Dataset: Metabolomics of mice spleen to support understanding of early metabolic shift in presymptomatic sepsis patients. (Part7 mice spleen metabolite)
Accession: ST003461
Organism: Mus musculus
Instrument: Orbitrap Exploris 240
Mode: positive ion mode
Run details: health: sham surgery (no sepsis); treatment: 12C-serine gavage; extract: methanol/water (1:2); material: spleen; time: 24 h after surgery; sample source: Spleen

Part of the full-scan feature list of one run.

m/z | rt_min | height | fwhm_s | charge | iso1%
822.856 | 7.62 | 1.3e6 | 3 | - | -
685.714 | 7.62 | 1.2e6 | 3 | 3 | 120
203.128 | 7.62 | 1.2e6 | 3 | - | -
823.056 | 7.62 | 9.4e5 | 3 | - | -
669.119 | 7.62 | 8.9e5 | 3 | 2 | 109
685.547 | 7.62 | 8.1e5 | 3 | 3 | 192
461.291 | 7.62 | 7.4e5 | 3 | - | -
439.278 | 7.62 | 6.4e5 | 3 | - | -
225.110 | 7.62 | 5.3e5 | 3 | - | -
892.491 | 7.62 | 4.0e5 | 5 | - | -
181.122 | 7.63 | 9.0e5 | 4 | - | -
483.304 | 7.63 | 8.6e5 | 3 | - | -
505.317 | 7.63 | 7.3e5 | 3 | - | -
628.604 | 7.64 | 1.7e6 | 3 | 2 | 39
628.353 | 7.64 | 1.4e6 | 3 | 2 | 72
381.254 | 7.64 | 1.3e6 | 3 | - | -
527.330 | 7.64 | 7.2e5 | 3 | - | -
549.343 | 7.64 | 6.9e5 | 3 | - | -
824.851 | 7.64 | 4.5e5 | 3 | - | -
837.467 | 7.64 | 3.6e5 | 3 | - | -
87.044 | 7.66 | 2.5e6 | 3 | - | -
205.143 | 7.66 | 1.4e6 | 3 | - | -
687.043 | 7.66 | 1.1e6 | 3 | 3 | 84
687.209 | 7.66 | 9.9e5 | 3 | - | -
586.040 | 7.66 | 8.1e5 | 3 | - | -
824.650 | 7.66 | 7.3e5 | 3 | - | -
257.222 | 7.67 | 1.3e6 | 3 | - | -
337.116 | 7.67 | 6.8e5 | 3 | - | -
186.149 | 7.67 | 6.5e5 | 4 | - | -
241.141 | 7.67 | 5.8e5 | 3 | - | -
187.133 | 7.67 | 3.6e5 | 3 | - | -
201.149 | 7.67 | 3.6e5 | 7 | - | -
332.161 | 7.68 | 2.3e6 | 3 | 1 | 19
315.134 | 7.68 | 6.8e5 | 3 | - | -
144.138 | 7.68 | 6.1e5 | 3 | - | -
384.296 | 7.68 | 5.3e5 | 4 | - | -
163.075 | 7.69 | 8.1e5 | 4 | - | -
367.269 | 7.69 | 4.8e5 | 3 | - | -
673.371 | 7.69 | 4.0e5 | 3 | - | -
331.248 | 7.70 | 3.3e5 | 13 | - | -
259.238 | 7.71 | 1.6e6 | 3 | - | -
279.102 | 7.71 | 3.3e5 | 9 | - | -
266.173 | 7.72 | 2.9e6 | 3 | - | -
217.122 | 7.72 | 7.4e5 | 3 | - | -
267.195 | 7.72 | 4.8e5 | 3 | - | -
299.062 | 7.73 | 1.2e6 | 3 | - | -
495.224 | 7.73 | 1.2e6 | 3 | - | -
794.771 | 7.74 | 1.3e6 | 3 | 3 | 147
596.580 | 7.74 | 1.0e6 | 3 | - | -
596.329 | 7.74 | 8.9e5 | 3 | - | -
763.982 | 7.74 | 7.7e5 | 5 | - | -
113.060 | 7.74 | 6.1e5 | 10 | - | -
199.181 | 7.74 | 4.1e5 | 3 | - | -
229.180 | 7.75 | 2.4e6 | 3 | - | -
135.080 | 7.75 | 2.3e6 | 3 | - | -
266.152 | 7.75 | 2.0e6 | 3 | - | -
243.195 | 7.75 | 1.3e6 | 3 | - | -
149.023 | 7.75 | 1.3e6 | 4 | - | -
792.966 | 7.75 | 1.3e6 | 4 | - | -
298.178 | 7.75 | 1.1e6 | 3 | - | -
242.212 | 7.75 | 9.3e5 | 3 | - | -
858.876 | 7.75 | 8.3e5 | 3 | - | -
774.111 | 7.75 | 8.2e5 | 3 | - | -
227.212 | 7.75 | 6.8e5 | 3 | - | -
736.397 | 7.75 | 6.5e5 | 5 | - | -
859.124 | 7.75 | 5.7e5 | 5 | - | -
750.548 | 7.75 | 5.7e5 | 4 | - | -
838.538 | 7.75 | 4.3e5 | 5 | - | -
763.123 | 7.77 | 2.1e6 | 4 | 1 | 16
821.440 | 7.77 | 1.9e6 | 3 | - | -
107.049 | 7.77 | 1.2e6 | 3 | - | -
774.264 | 7.77 | 1.1e6 | 3 | - | -
821.899 | 7.77 | 1.0e6 | 3 | - | -
109.101 | 7.77 | 9.5e5 | 5 | - | -
825.821 | 7.77 | 8.8e5 | 3 | - | -
793.041 | 7.77 | 7.7e5 | 4 | - | -
792.813 | 7.77 | 7.5e5 | 4 | - | -
773.880 | 7.77 | 6.3e5 | 3 | - | -
838.369 | 7.77 | 6.3e5 | 5 | - | -
718.818 | 7.77 | 5.3e5 | 3 | - | -
95.085 | 7.77 | 5.2e5 | 7 | - | -
821.671 | 7.78 | 2.5e6 | 4 | 1 | 24
821.594 | 7.78 | 2.4e6 | 4 | - | -
821.517 | 7.78 | 2.3e6 | 4 | - | -
762.908 | 7.78 | 2.2e6 | 5 | 1 | 23
762.980 | 7.78 | 2.2e6 | 4 | - | -
821.747 | 7.78 | 1.6e6 | 5 | 1 | 49
762.766 | 7.78 | 1.6e6 | 3 | - | -
762.838 | 7.78 | 1.6e6 | 4 | - | -
763.194 | 7.78 | 1.5e6 | 4 | - | -
889.891 | 7.78 | 1.3e6 | 4 | 3 | 91
970.880 | 7.78 | 8.6e5 | 3 | - | -
971.062 | 7.78 | 7.3e5 | 3 | - | -
889.642 | 7.78 | 6.9e5 | 3 | 3 | 251
736.543 | 7.78 | 5.6e5 | 5 | - | -
255.158 | 7.78 | 5.1e5 | 8 | - | -
838.452 | 7.78 | 4.9e5 | 5 | - | -
970.515 | 7.78 | 3.6e5 | 5 | - | -
763.051 | 7.79 | 2.2e6 | 4 | - | -
821.824 | 7.79 | 2.0e6 | 3 | - | -
889.808 | 7.79 | 1.6e6 | 3 | - | -
890.057 | 7.79 | 1.4e6 | 5 | - | -
821.362 | 7.79 | 1.4e6 | 3 | - | -
970.699 | 7.79 | 9.8e5 | 3 | - | -
712.048 | 7.79 | 8.9e5 | 4 | 3 | 93
792.641 | 7.79 | 8.9e5 | 3 | - | -
660.535 | 7.79 | 8.7e5 | 3 | 3 | 64
823.283 | 7.79 | 6.4e5 | 3 | - | -
821.282 | 7.79 | 6.4e5 | 3 | - | -
763.337 | 7.79 | 6.3e5 | 4 | - | -
241.178 | 7.79 | 5.3e5 | 3 | - | -
970.970 | 7.79 | 4.5e5 | 3 | - | -
789.101 | 7.79 | 3.8e5 | 5 | - | -
789.478 | 7.79 | 3.8e5 | 4 | - | -
660.701 | 7.80 | 8.6e5 | 3 | - | -
712.183 | 7.80 | 8.4e5 | 5 | - | -
712.315 | 7.80 | 5.8e5 | 3 | - | -
841.778 | 7.80 | 3.9e5 | 4 | - | -
346.222 | 7.81 | 7.3e5 | 3 | - | -
191.164 | 7.81 | 4.9e5 | 3 | - | -
219.138 | 7.81 | 3.3e5 | 5 | - | -
225.043 | 7.82 | 1.4e6 | 3 | - | -
237.079 | 7.82 | 8.4e5 | 3 | - | -
264.055 | 7.82 | 7.5e5 | 3 | - | -
448.218 | 7.83 | 1.9e6 | 3 | - | -
240.196 | 7.83 | 5.4e5 | 4 | - | -
215.164 | 7.83 | 4.3e5 | 7 | - | -
966.505 | 7.83 | 3.4e5 | 3 | - | -
353.232 | 7.83 | 3.3e5 | 6 | - | -
183.138 | 7.83 | 3.1e5 | 9 | - | -
265.104 | 7.84 | 1.1e6 | 3 | - | -
170.154 | 7.84 | 7.6e5 | 3 | - | -
237.157 | 7.84 | 7.0e5 | 3 | - | -
308.170 | 7.84 | 5.4e5 | 3 | - | -
237.147 | 7.85 | 4.7e5 | 4 | - | -
81.070 | 7.85 | 4.6e5 | 4 | - | -
317.243 | 7.87 | 6.7e5 | 3 | - | -
174.992 | 7.89 | 1.4e6 | 3 | - | -
534.255 | 7.89 | 1.1e6 | 3 | - | -
348.990 | 7.89 | 7.2e5 | 3 | - | -
350.987 | 7.89 | 6.4e5 | 3 | - | -
98.984 | 7.89 | 5.2e5 | 3 | - | -
254.994 | 7.89 | 4.9e5 | 3 | - | -
176.989 | 7.89 | 4.1e5 | 3 | - | -
392.228 | 7.90 | 4.8e5 | 3 | - | -
244.206 | 7.90 | 4.2e5 | 3 | - | -
376.260 | 7.91 | 3.0e6 | 3 | 1 | 21
831.039 | 7.91 | 1.1e6 | 3 | 2 | 60
831.239 | 7.91 | 1.1e6 | 5 | - | -
831.139 | 7.91 | 8.8e5 | 5 | - | -
923.264 | 7.91 | 7.3e5 | 5 | 3 | 99
923.376 | 7.91 | 6.8e5 | 4 | - | -
830.939 | 7.91 | 5.4e5 | 5 | 2 | 136
755.491 | 7.91 | 4.7e5 | 5 | - | -
755.945 | 7.91 | 4.5e5 | 4 | - | -
398.241 | 7.91 | 3.6e5 | 3 | - | -
831.341 | 7.92 | 1.2e6 | 3 | - | -
755.763 | 7.92 | 6.4e5 | 4 | - | -
755.581 | 7.92 | 6.2e5 | 5 | - | -
755.673 | 7.92 | 5.9e5 | 4 | - | -
755.855 | 7.92 | 4.5e5 | 5 | - | -
308.186 | 7.92 | 4.3e5 | 3 | - | -
756.038 | 7.92 | 4.0e5 | 3 | - | -
923.153 | 7.92 | 3.7e5 | 5 | 3 | 177
809.528 | 7.92 | 3.3e5 | 4 | - | -
197.154 | 7.92 | 3.1e5 | 16 | - | -
810.973 | 7.92 | 3.0e5 | 6 | - | -
202.180 | 7.93 | 7.4e5 | 3 | - | -
809.328 | 7.93 | 3.8e5 | 4 | - | -
811.203 | 7.93 | 3.1e5 | 4 | - | -
620.291 | 7.94 | 7.9e5 | 3 | - | -
242.212 | 7.94 | 5.2e5 | 3 | - | -
886.468 | 7.95 | 3.2e5 | 3 | - | -
753.046 | 7.95 | 3.0e5 | 5 | - | -
225.149 | 7.96 | 1.5e6 | 3 | - | -
396.274 | 7.96 | 3.5e5 | 3 | - | -
139.148 | 7.97 | 1.3e6 | 3 | - | -
81.070 | 7.97 | 1.2e6 | 3 | - | -
309.204 | 7.97 | 5.7e5 | 5 | - | -
97.101 | 7.97 | 5.4e5 | 3 | - | -
177.127 | 7.97 | 3.7e5 | 4 | - | -
277.179 | 7.97 | 3.0e5 | 5 | - | -
632.172 | 7.99 | 3.9e5 | 4 | - | -
223.169 | 8.00 | 3.3e5 | 12 | - | -
225.196 | 8.01 | 1.4e6 | 3 | - | -
209.154 | 8.01 | 1.3e6 | 3 | - | -
228.269 | 8.01 | 7.0e5 | 3 | - | -
360.324 | 8.02 | 2.9e6 | 20 | 1 | 24
376.298 | 8.02 | 5.8e5 | 19 | 1 | 28
295.190 | 8.03 | 5.0e5 | 3 | - | -
318.281 | 8.03 | 4.1e5 | 3 | - | -
299.062 | 8.03 | 3.0e5 | 7 | - | -
198.185 | 8.04 | 6.3e5 | 3 | - | -
288.290 | 8.06 | 9.5e5 | 7 | - | -
227.201 | 8.06 | 7.3e5 | 3 | - | -
381.298 | 8.06 | 5.9e5 | 21 | - | -
384.274 | 8.06 | 3.9e5 | 5 | - | -
210.185 | 8.06 | 3.3e5 | 3 | - | -
369.384 | 8.06 | 3.2e5 | 14 | - | -
339.345 | 8.07 | 2.3e6 | 20 | - | -
437.194 | 8.07 | 1.1e6 | 3 | - | -
302.269 | 8.07 | 1.1e6 | 3 | - | -
648.149 | 8.07 | 1.1e6 | 3 | 1 | 46
446.254 | 8.07 | 7.8e5 | 3 | - | -
119.086 | 8.07 | 6.0e5 | 3 | - | -
184.170 | 8.07 | 3.5e5 | 3 | - | -
281.138 | 8.07 | 3.3e5 | 3 | - | -
319.175 | 8.07 | 3.2e5 | 3 | - | -
68.576 | 8.08 | 2.3e6 | 3 | - | -
249.206 | 8.08 | 1.8e6 | 5 | 1 | 11
648.202 | 8.08 | 9.1e5 | 3 | - | -
171.138 | 8.08 | 5.3e5 | 15 | - | -
716.103 | 8.08 | 5.2e5 | 3 | - | -
173.154 | 8.08 | 4.4e5 | 4 | - | -
271.188 | 8.08 | 3.4e5 | 5 | - | -
115.112 | 8.08 | 3.1e5 | 3 | - | -
219.138 | 8.10 | 8.8e5 | 3 | - | -
254.211 | 8.10 | 5.0e5 | 3 | - | -
620.364 | 8.10 | 4.4e5 | 3 | - | -
700.138 | 8.10 | 3.4e5 | 3 | - | -
230.248 | 8.11 | 9.7e5 | 3 | - | -
214.253 | 8.11 | 5.0e5 | 3 | - | -
217.122 | 8.11 | 3.3e5 | 3 | - | -
283.188 | 8.12 | 3.8e5 | 3 | - | -
171.102 | 8.13 | 2.1e6 | 3 | - | -
129.055 | 8.13 | 8.2e5 | 3 | - | -
189.112 | 8.13 | 7.4e5 | 3 | - | -
143.070 | 8.13 | 4.9e5 | 3 | - | -
253.180 | 8.13 | 4.6e5 | 5 | - | -
331.217 | 8.13 | 3.5e5 | 3 | - | -
111.044 | 8.13 | 3.3e5 | 3 | - | -
430.347 | 8.13 | 3.1e5 | 3 | - | -
227.164 | 8.14 | 1.9e6 | 4 | 1 | 14
209.154 | 8.14 | 1.6e6 | 3 | 1 | 15
249.146 | 8.14 | 7.7e5 | 3 | - | -
706.328 | 8.14 | 4.6e5 | 3 | - | -
177.127 | 8.14 | 3.6e5 | 5 | - | -
200.237 | 8.14 | 3.6e5 | 3 | - | -
135.117 | 8.14 | 3.5e5 | 3 | - | -
153.127 | 8.14 | 3.1e5 | 3 | - | -
253.141 | 8.14 | 3.0e5 | 4 | - | -
256.227 | 8.15 | 2.9e6 | 3 | 1 | 15
221.117 | 8.15 | 1.3e6 | 3 | - | -
278.209 | 8.15 | 1.3e6 | 3 | 1 | 17
277.180 | 8.15 | 9.8e5 | 3 | - | -
310.235 | 8.15 | 7.8e5 | 3 | - | -
294.206 | 8.15 | 3.8e5 | 3 | - | -
191.143 | 8.16 | 1.9e6 | 3 | 1 | 16
172.170 | 8.16 | 1.8e6 | 3 | - | -
290.269 | 8.16 | 1.0e6 | 3 | - | -
135.080 | 8.16 | 3.5e5 | 3 | - | -
387.193 | 8.17 | 3.1e5 | 3 | - | -
251.070 | 8.22 | 3.2e6 | 4 | 1 | 17
347.125 | 8.22 | 1.3e6 | 5 | 1 | 22
311.128 | 8.22 | 4.9e5 | 4 | - | -
223.075 | 8.22 | 3.0e5 | 3 | - | -
230.248 | 8.23 | 4.4e5 | 3 | - | -
177.055 | 8.24 | 7.1e5 | 3 | - | -
129.127 | 8.24 | 3.2e5 | 3 | - | -
239.162 | 8.25 | 9.2e5 | 4 | - | -
263.081 | 8.25 | 5.0e5 | 4 | - | -
557.348 | 8.26 | 1.7e6 | 3 | 2 | 67
111.117 | 8.26 | 8.9e5 | 5 | - | -
304.300 | 8.26 | 7.6e5 | 3 | - | -
229.143 | 8.26 | 5.2e5 | 3 | - | -
342.170 | 8.26 | 3.0e5 | 3 | - | -
535.335 | 8.27 | 1.8e6 | 3 | 2 | 55
513.322 | 8.27 | 1.5e6 | 4 | 2 | 53
315.093 | 8.27 | 1.5e6 | 3 | 1 | 24
491.309 | 8.27 | 1.4e6 | 3 | - | -
337.075 | 8.27 | 1.0e6 | 3 | - | -
224.063 | 8.27 | 1.0e6 | 3 | - | -
332.120 | 8.27 | 8.1e5 | 3 | - | -
299.062 | 8.27 | 8.1e5 | 3 | - | -
225.061 | 8.27 | 7.0e5 | 3 | - | -
298.082 | 8.27 | 6.7e5 | 3 | - | -
432.885 | 8.27 | 4.3e5 | 3 | - | -
299.079 | 8.27 | 4.1e5 | 3 | - | -
288.290 | 8.28 | 1.7e6 | 3 | - | -
469.296 | 8.28 | 9.7e5 | 3 | - | -
447.283 | 8.28 | 7.6e5 | 3 | - | -
268.227 | 8.28 | 7.3e5 | 4 | - | -
744.453 | 8.28 | 6.4e5 | 3 | - | -
700.427 | 8.28 | 6.0e5 | 3 | - | -
288.253 | 8.28 | 6.0e5 | 3 | - | -
430.888 | 8.28 | 5.0e5 | 3 | - | -
788.480 | 8.28 | 4.9e5 | 3 | - | -
656.401 | 8.29 | 3.8e5 | 3 | - | -
667.414 | 8.32 | 8.2e5 | 3 | 2 | 77
325.201 | 8.32 | 5.3e5 | 4 | - | -
689.427 | 8.32 | 4.5e5 | 4 | 2 | 65
185.154 | 8.32 | 4.0e5 | 3 | - | -
337.271 | 8.32 | 3.6e5 | 12 | - | -
623.388 | 8.33 | 1.9e6 | 3 | 2 | 64
645.401 | 8.33 | 1.2e6 | 4 | 2 | 82
167.143 | 8.33 | 3.6e5 | 3 | - | -
579.361 | 8.34 | 2.7e6 | 3 | 2 | 69
601.374 | 8.34 | 2.2e6 | 4 | 2 | 60
249.183 | 8.34 | 7.7e5 | 4 | - | -
191.179 | 8.34 | 7.4e5 | 5 | - | -
209.190 | 8.34 | 6.8e5 | 4 | - | -
135.117 | 8.34 | 3.4e5 | 5 | - | -
557.348 | 8.35 | 2.9e6 | 3 | 2 | 61
310.201 | 8.35 | 6.6e5 | 4 | - | -
469.296 | 8.36 | 2.9e6 | 3 | 2 | 53
327.078 | 8.36 | 2.4e6 | 3 | 1 | 21
447.283 | 8.36 | 2.2e6 | 3 | 2 | 50
294.206 | 8.36 | 1.2e6 | 3 | - | -
876.532 | 8.36 | 7.9e5 | 3 | 1 | 44
920.558 | 8.36 | 5.1e5 | 3 | 1 | 44
221.117 | 8.36 | 4.9e5 | 4 | - | -
964.584 | 8.36 | 3.4e5 | 3 | - | -
272.258 | 8.36 | 3.3e5 | 4 | - | -
744.453 | 8.37 | 1.9e6 | 3 | 1 | 43
788.479 | 8.37 | 1.6e6 | 3 | 1 | 48
231.159 | 8.37 | 1.5e6 | 3 | 1 | 14
425.270 | 8.37 | 1.4e6 | 4 | 2 | 43
832.505 | 8.37 | 1.1e6 | 3 | 1 | 46
175.096 | 8.37 | 7.9e5 | 3 | - | -
403.256 | 8.37 | 6.2e5 | 3 | 2 | 52
101.023 | 8.37 | 4.4e5 | 3 | - | -
119.034 | 8.37 | 4.1e5 | 3 | - | -
700.427 | 8.38 | 2.1e6 | 3 | 1 | 45
656.400 | 8.38 | 2.1e6 | 3 | 1 | 33
612.374 | 8.38 | 1.7e6 | 3 | 1 | 36
568.348 | 8.38 | 1.3e6 | 3 | 1 | 32
211.169 | 8.38 | 5.2e5 | 9 | - | -
436.269 | 8.38 | 4.4e5 | 3 | - | -
269.173 | 8.38 | 3.4e5 | 3 | - | -
309.206 | 8.39 | 1.8e6 | 3 | 1 | 17
524.322 | 8.39 | 8.9e5 | 3 | 1 | 36
480.296 | 8.39 | 6.0e5 | 3 | 1 | 30
345.275 | 8.40 | 3.1e6 | 3 | 1 | 21
367.257 | 8.40 | 3.9e5 | 3 | - | -
330.227 | 8.42 | 3.4e5 | 3 | - | -
239.164 | 8.44 | 1.7e6 | 3 | 1 | 16
183.102 | 8.44 | 4.4e5 | 4 | - | -
256.191 | 8.44 | 4.3e5 | 3 | - | -
310.201 | 8.45 | 7.8e5 | 3 | - | -
368.301 | 8.45 | 3.6e5 | 3 | - | -
324.275 | 8.47 | 3.0e6 | 3 | 1 | 18
331.188 | 8.47 | 8.1e5 | 4 | - | -
301.249 | 8.47 | 6.9e5 | 3 | - | -
291.196 | 8.48 | 1.2e6 | 3 | 1 | 19
165.055 | 8.48 | 3.9e5 | 4 | - | -
253.143 | 8.48 | 3.3e5 | 4 | - | -
365.278 | 8.49 | 7.1e5 | 3 | - | -
240.232 | 8.49 | 3.5e5 | 3 | - | -
186.185 | 8.50 | 3.3e5 | 3 | - | -
161.096 | 8.51 | 2.8e6 | 3 | 1 | 11
203.107 | 8.51 | 1.8e6 | 3 | 1 | 14
221.117 | 8.51 | 1.3e6 | 4 | 1 | 14
280.248 | 8.51 | 7.9e5 | 4 | - | -
263.222 | 8.51 | 4.5e5 | 4 | - | -
315.135 | 8.51 | 3.1e5 | 3 | - | -
277.180 | 8.52 | 2.6e6 | 3 | 1 | 17
354.285 | 8.52 | 1.9e6 | 4 | 1 | 20
238.144 | 8.52 | 6.3e5 | 3 | - | -
294.206 | 8.52 | 3.5e5 | 4 | - | -
320.243 | 8.52 | 3.1e5 | 6 | - | -
230.211 | 8.53 | 3.7e5 | 5 | - | -
235.169 | 8.61 | 1.1e6 | 3 | 1 | 15
256.300 | 8.61 | 8.1e5 | 5 | 1 | 16
189.073 | 8.62 | 1.3e6 | 62 | - | -
171.102 | 8.67 | 3.0e6 | 4 | 1 | 9
267.157 | 8.67 | 8.4e5 | 3 | - | -
189.112 | 8.67 | 6.9e5 | 4 | - | -
129.055 | 8.67 | 6.4e5 | 3 | - | -
87.044 | 8.67 | 5.6e5 | 4 | - | -
682.290 | 8.67 | 5.4e5 | 61 | - | -
101.060 | 8.67 | 3.8e5 | 5 | - | -
297.242 | 8.69 | 5.5e5 | 3 | - | -
332.280 | 8.69 | 5.4e5 | 3 | - | -
337.235 | 8.69 | 5.1e5 | 3 | - | -
382.295 | 8.69 | 4.6e5 | 3 | - | -
279.232 | 8.69 | 4.5e5 | 4 | - | -
315.253 | 8.69 | 3.6e5 | 3 | - | -
315.264 | 8.71 | 8.0e5 | 7 | 1 | 16
219.174 | 8.73 | 3.3e5 | 9 | - | -
163.075 | 8.75 | 3.1e5 | 4 | - | -
249.185 | 8.77 | 3.2e6 | 4 | 1 | 16
297.204 | 8.77 | 5.7e5 | 72 | 1 | 18
161.096 | 8.77 | 5.0e5 | 4 | - | -
212.201 | 8.77 | 4.7e5 | 4 | 1 | 17
279.204 | 8.77 | 3.4e5 | 3 | - | -
98.984 | 8.77 | 3.1e5 | 5 | - | -
177.127 | 8.77 | 3.0e5 | 5 | - | -
758.570 | 8.80 | 1.8e6 | 80 | 1 | 49
782.570 | 8.80 | 6.4e5 | 7 | - | -
503.290 | 8.80 | 5.2e5 | 4 | - | -
497.272 | 8.80 | 4.1e5 | 3 | - | -
613.169 | 8.80 | 3.6e5 | 3 | - | -
315.301 | 8.81 | 2.0e6 | 3 | 1 | 21
429.340 | 8.81 | 1.8e6 | 4 | - | -
202.078 | 8.81 | 1.8e6 | 5 | 1 | 11
841.653 | 8.81 | 1.7e6 | 3 | - | -
540.269 | 8.81 | 1.6e6 | 4 | 1 | 33
444.362 | 8.81 | 1.3e6 | 4 | 1 | 35
467.239 | 8.81 | 1.2e6 | 4 | 1 | 33
376.293 | 8.81 | 1.1e6 | 4 | - | -
